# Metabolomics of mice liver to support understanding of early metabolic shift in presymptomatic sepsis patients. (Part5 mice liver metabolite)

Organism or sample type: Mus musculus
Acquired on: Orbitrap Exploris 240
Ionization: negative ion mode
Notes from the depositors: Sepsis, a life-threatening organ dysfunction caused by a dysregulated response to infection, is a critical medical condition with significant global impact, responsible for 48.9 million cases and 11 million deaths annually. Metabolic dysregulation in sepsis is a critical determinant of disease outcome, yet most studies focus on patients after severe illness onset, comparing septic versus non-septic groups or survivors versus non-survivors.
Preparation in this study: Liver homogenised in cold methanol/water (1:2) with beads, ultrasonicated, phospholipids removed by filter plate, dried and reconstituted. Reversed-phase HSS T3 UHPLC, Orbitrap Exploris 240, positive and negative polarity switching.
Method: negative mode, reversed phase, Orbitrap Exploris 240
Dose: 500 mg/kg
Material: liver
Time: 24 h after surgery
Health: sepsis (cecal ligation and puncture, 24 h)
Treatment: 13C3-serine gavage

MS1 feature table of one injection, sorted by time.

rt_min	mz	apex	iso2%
2.33	274.905	4.5e4	-
2.33	284.934	4.3e4	-
2.33	146.931	3.6e4	-
2.34	160.842	2.2e5	-
2.34	157.872	2.2e5	-
2.34	162.839	2.0e5	-
2.34	136.863	1.4e5	-
2.34	134.988	9.3e4	-
2.34	128.878	7.4e4	-
2.34	164.836	6.0e4	-
2.34	183.848	5.2e4	-
2.34	344.866	5.2e4	-
2.34	187.861	5.2e4	-
2.34	283.946	4.5e4	-
2.34	301.982	3.8e4	-
2.34	339.838	3.7e4	-
2.34	210.884	3.5e4	-
2.35	159.869	5.1e4	-
2.40	295.903	6.6e4	-
2.40	119.908	6.4e4	-
2.40	115.004	6.0e4	-
2.40	285.874	5.5e4	-
2.40	305.932	5.3e4	-
2.40	287.871	4.7e4	-
2.40	163.897	3.6e4	-
2.42	203.844	4.3e4	-
2.42	159.860	4.0e4	-
2.45	102.949	2.4e5	-
2.45	183.848	3.6e4	-
2.47	265.851	5.5e4	-
2.47	187.861	4.9e4	-
2.48	306.077	9.8e4	15
2.49	219.845	2.1e5	-
2.49	197.808	1.5e5	-
2.49	148.879	1.1e5	-
2.49	195.811	1.1e5	-
2.49	228.846	8.4e4	-
2.49	199.805	7.3e4	-
2.49	216.870	4.9e4	-
2.50	187.874	2.2e5	-
